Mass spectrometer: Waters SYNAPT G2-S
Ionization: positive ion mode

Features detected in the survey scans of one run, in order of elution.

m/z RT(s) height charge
280.097 20 6.8e2 -
194.118 26 5.5e2 -
280.097 46 6.1e2 -
98.976 48 9.0e2 -
280.096 68 6.3e2 -
194.118 72 5.1e2 -
280.097 80 5.6e2 -
280.097 82 5.6e2 1
280.099 94 5.6e2 -
280.097 102 6.2e2 -
280.097 107 5.3e2 -
280.098 112 6.2e2 -
280.096 145 5.1e2 -
280.099 151 5.1e2 -
194.117 152 5.1e2 -
124.026 164 5.3e2 -
280.098 171 5.6e2 -
280.097 185 5.9e2 -
256.964 185 6.2e2 -
98.976 196 2.5e3 -
194.118 197 5.4e2 -
124.025 200 5.1e2 -
194.118 209 6.0e2 -
280.097 209 5.5e2 -
124.025 220 7.0e2 -
194.118 220 5.1e2 -
256.965 231 5.3e2 -
256.963 252 5.1e2 -
280.097 261 6.3e2 -
194.118 277 6.1e2 -
124.025 278 6.5e2 -
140.003 279 5.2e2 -
280.099 287 5.1e2 -
124.024 300 5.1e2 -
256.965 308 5.7e2 -
256.966 310 5.2e2 -
261.131 320 5.2e2 -
124.025 321 5.1e2 -
280.097 323 6.2e2 -
256.965 328 5.4e2 -
280.097 329 6.6e2 -
194.117 332 6.0e2 -
770.126 340 1.8e3 -
386.065 340 1.2e3 -
703.110 340 8.6e2 -
691.090 340 7.2e2 -
877.101 340 5.3e2 1
330.059 342 7.9e2 -
529.984 342 7.2e2 -
883.132 342 5.4e2 -
838.164 342 1.9e5 1
438.559 342 9.9e3 2
410.579 342 2.6e3 1
592.060 342 2.4e3 -
375.559 342 2.1e3 1
467.093 342 8.8e2 -
421.588 342 7.1e2 -
419.585 342 1.1e5 2
384.565 342 6.4e4 2
428.037 342 5.3e4 1
860.145 342 2.4e4 1
768.122 342 2.1e4 1
331.169 342 1.7e4 1
508.003 342 1.6e4 1
229.101 342 1.4e4 1
136.062 342 7.6e3 1
261.127 342 6.9e3 1
159.059 342 5.9e3 1
341.093 342 5.5e3 1
410.026 342 4.8e3 1
857.136 342 3.6e3 2
411.134 342 3.5e3 1
868.127 342 2.0e3 2
429.145 342 1.6e3 -
71.050 342 1.4e3 -
441.566 342 1.1e3 -
879.116 342 1.0e3 -
359.102 342 6.8e2 -
878.121 342 5.9e2 -
433.117 342 5.1e3 1
430.574 342 3.4e3 2
451.127 342 2.6e3 1
148.080 343 7.3e2 -
376.060 343 6.9e2 -
876.114 343 3.2e3 1
882.126 343 1.8e3 -
879.618 343 6.0e2 2
411.082 343 5.8e2 -
529.986 343 5.3e2 -
849.150 343 5.2e2 1
876.613 345 6.8e2 2
439.559 350 1.0e3 -
457.532 350 6.5e2 -
890.106 350 5.8e2 -
862.145 350 7.0e2 -
449.550 351 1.7e3 -
898.094 351 8.5e2 1
280.096 351 5.2e2 -
430.575 351 1.7e3 -
920.073 351 5.2e2 -
876.118 351 9.8e2 -
868.134 352 1.1e3 -
450.050 352 6.3e2 -
71.050 352 7.1e2 -
386.067 352 6.8e2 -
898.100 353 5.6e2 -
455.099 353 5.2e2 -
898.087 354 7.3e2 1
124.025 354 6.8e2 1
441.570 355 7.2e2 -
261.129 363 5.2e2 -
98.976 364 3.5e3 1
839.173 364 6.2e2 -
768.123 367 9.4e2 -
420.588 368 6.9e2 -
280.096 371 6.0e2 -
271.201 371 5.2e2 -
838.153 376 7.9e2 -
419.585 381 9.1e2 -
280.097 386 8.4e2 -
124.025 387 6.1e2 -
384.566 388 5.9e2 2
758.194 391 8.5e2 -
275.048 393 9.3e2 -
758.202 395 5.9e2 -
432.281 401 5.9e2 -
415.256 402 5.0e2 -
140.002 406 7.0e2 -
256.964 406 5.6e2 -
140.003 414 5.2e2 -
256.966 415 7.4e2 -
194.118 416 6.3e2 -
476.307 416 5.8e2 -
331.169 419 9.2e2 -
429.145 420 2.0e3 1
520.332 425 5.7e2 -
280.096 426 7.7e2 -
280.097 432 7.7e2 -
194.118 432 7.0e2 -
564.359 436 7.5e2 -
608.385 438 6.2e2 -
124.025 443 5.6e2 -
652.409 443 5.4e2 -
341.093 444 5.9e2 -
140.002 450 5.2e2 -
182.191 452 6.0e2 -
280.100 454 5.2e2 -
256.965 459 5.3e2 -
266.174 463 8.0e2 -
226.179 463 5.8e2 -
226.181 464 7.1e2 -
194.118 465 6.5e2 -
140.002 471 6.0e2 -
182.191 472 6.0e3 1
210.185 475 7.6e2 -
394.308 477 5.7e2 -
280.097 479 7.7e2 -
325.189 483 5.1e2 -
184.170 483 1.2e3 -
309.215 483 8.1e2 1
371.162 484 5.4e2 -
367.209 496 6.6e2 -
210.186 500 7.9e2 -
184.170 500 5.9e2 -
309.215 503 5.3e2 -
183.194 507 6.6e2 -
140.002 512 6.3e2 -
236.168 513 7.8e2 -
337.246 538 1.2e3 -
353.219 538 5.8e2 -
315.265 538 6.4e2 -
212.201 539 1.9e3 -
353.221 539 5.6e2 -
140.003 540 6.8e2 -
395.241 541 6.8e2 -
1056.226 555 8.2e2 -
280.097 563 7.2e2 -
385.238 563 5.1e2 -
768.121 571 5.7e2 -
950.286 572 6.0e2 -
475.647 572 6.6e2 -
367.257 582 1.0e3 -
367.256 583 1.2e3 -
345.275 583 1.6e3 -
226.217 584 6.8e2 -
367.253 587 8.0e2 -
707.560 589 1.1e3 -
367.284 589 5.4e2 -
708.567 589 8.4e2 -
240.233 591 2.5e4 1
343.296 591 1.1e4 1
365.278 591 1.6e4 1
381.252 591 8.5e3 -
707.566 591 1.8e3 -
383.250 592 8.1e2 -
382.255 592 1.9e3 -
301.285 595 7.9e3 1
194.118 596 5.7e2 -
383.248 602 5.5e2 -
272.259 607 5.3e2 -
